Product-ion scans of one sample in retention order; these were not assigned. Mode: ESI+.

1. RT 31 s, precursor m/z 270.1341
{"msms": {"252.123": 100,"121.064": 42,"270.133": 29,"253.123": 8,"122.068": 6,"132.065": 4,"103.055": 3,"93.058": 2}}

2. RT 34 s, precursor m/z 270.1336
{"msms": {"252.125": 100,"121.065": 57,"270.133": 29,"253.123": 8,"132.062": 6,"103.053": 4,"93.068": 3,"145.062": 2}}

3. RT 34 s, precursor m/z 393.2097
{"msms": {"393.210": 100,"149.022": 6,"347.190": 4,"107.092": 3,"184.074": 3,"255.099": 3,"250.152": 3,"221.142": 2,"205.072": 2,"323.083": 2,"141.035": 2,"183.110": 2,"285.057": 2,"304.056": 2,"205.091": 2,"150.025": 2,"135.011": 2,"248.045": 2,"95.062": 2,"148.057": 2,"170.115": 2,"277.098": 2}}

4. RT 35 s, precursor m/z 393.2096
{"msms": {"393.208": 100,"177.109": 11,"167.086": 7,"347.188": 6,"348.191": 5,"225.066": 5,"308.968": 4,"120.081": 4,"181.101": 4,"300.995": 4,"151.040": 4,"245.932": 4,"372.189": 3,"365.181": 3,"166.008": 3,"277.038": 3,"151.984": 3,"363.202": 3,"216.084": 3,"149.020": 3,"188.103": 3,"391.201": 3}}

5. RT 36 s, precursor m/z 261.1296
{"msms": {"261.129": 100,"234.005": 10,"197.125": 8,"201.078": 7,"182.060": 7,"183.977": 7,"202.105": 7,"232.050": 7,"136.076": 6,"220.971": 6,"144.065": 6,"173.110": 5,"254.999": 5,"139.965": 5,"84.957": 5,"184.074": 5,"136.064": 5,"136.950": 5,"242.172": 5,"173.049": 4,"169.133": 4,"234.062": 4}}

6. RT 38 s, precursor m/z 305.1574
{"msms": {"305.156": 100,"289.104": 13,"303.206": 11,"158.063": 10,"244.196": 8,"284.045": 8,"233.006": 8,"131.055": 8,"194.149": 8,"290.988": 8,"148.087": 8,"150.109": 8,"278.037": 8,"128.063": 7,"120.080": 7,"206.936": 7,"170.029": 7,"200.094": 7,"215.080": 7,"263.906": 7,"81.065": 7,"299.210": 7}}

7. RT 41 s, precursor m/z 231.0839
{"msms": {"231.083": 100,"129.104": 13,"147.116": 13,"114.093": 12,"163.036": 11,"118.091": 10,"100.078": 10,"85.081": 9,"187.126": 9,"186.097": 8,"219.947": 8,"196.132": 8,"170.014": 8,"181.838": 8,"157.984": 7,"202.978": 7,"214.111": 7,"186.057": 6,"171.117": 6,"214.140": 6,"84.076": 5,"111.977": 5}}

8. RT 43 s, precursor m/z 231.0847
{"msms": {"231.083": 100,"129.103": 39,"193.130": 13,"182.033": 12,"213.161": 9,"142.084": 8,"84.079": 8,"125.113": 8,"166.088": 7,"188.035": 7,"202.216": 7,"109.100": 7,"148.964": 7,"184.933": 7,"131.971": 7,"214.145": 7,"216.097": 7,"130.088": 6,"195.100": 6,"181.012": 6,"215.086": 6,"173.077": 6}}

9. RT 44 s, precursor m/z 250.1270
{"msms": {"232.120": 100,"204.124": 38,"209.015": 25,"136.075": 19,"201.056": 19,"183.077": 18,"203.933": 17,"145.034": 17,"223.022": 16,"233.128": 16,"98.975": 15,"114.089": 15,"146.992": 13,"177.003": 13,"230.097": 13,"250.123": 13,"214.101": 13,"144.053": 12,"209.955": 12,"232.020": 12,"134.062": 11,"244.961": 11}}

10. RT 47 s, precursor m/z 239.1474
{"msms": {"89.058": 100,"133.090": 33,"172.036": 23,"140.032": 21,"175.135": 21,"109.104": 19,"155.003": 17,"221.130": 17,"120.077": 16,"181.163": 15,"234.066": 15,"136.926": 15,"192.045": 15,"95.083": 14,"148.071": 14,"184.022": 14,"163.123": 14,"176.046": 14,"221.022": 13,"224.046": 13,"209.981": 13,"234.946": 13}}

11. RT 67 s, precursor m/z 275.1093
{"msms": {"275.111": 100,"243.040": 14,"208.057": 12,"238.227": 12,"202.123": 12,"273.226": 12,"183.927": 11,"210.083": 11,"163.086": 11,"258.123": 10,"252.960": 10,"221.078": 10,"147.118": 9,"256.113": 9,"160.040": 8,"161.095": 8,"193.911": 8,"215.095": 8,"186.086": 7,"251.883": 7,"135.999": 7,"239.001": 7}}

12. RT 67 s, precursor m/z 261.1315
{"msms": {"261.130": 100,"237.040": 7,"151.945": 5,"243.900": 5,"243.118": 5,"166.979": 4,"218.974": 4}}

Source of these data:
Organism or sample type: Homo sapiens
Acquired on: maXis
Run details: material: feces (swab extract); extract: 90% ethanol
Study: AMG 500 09202016
Tags: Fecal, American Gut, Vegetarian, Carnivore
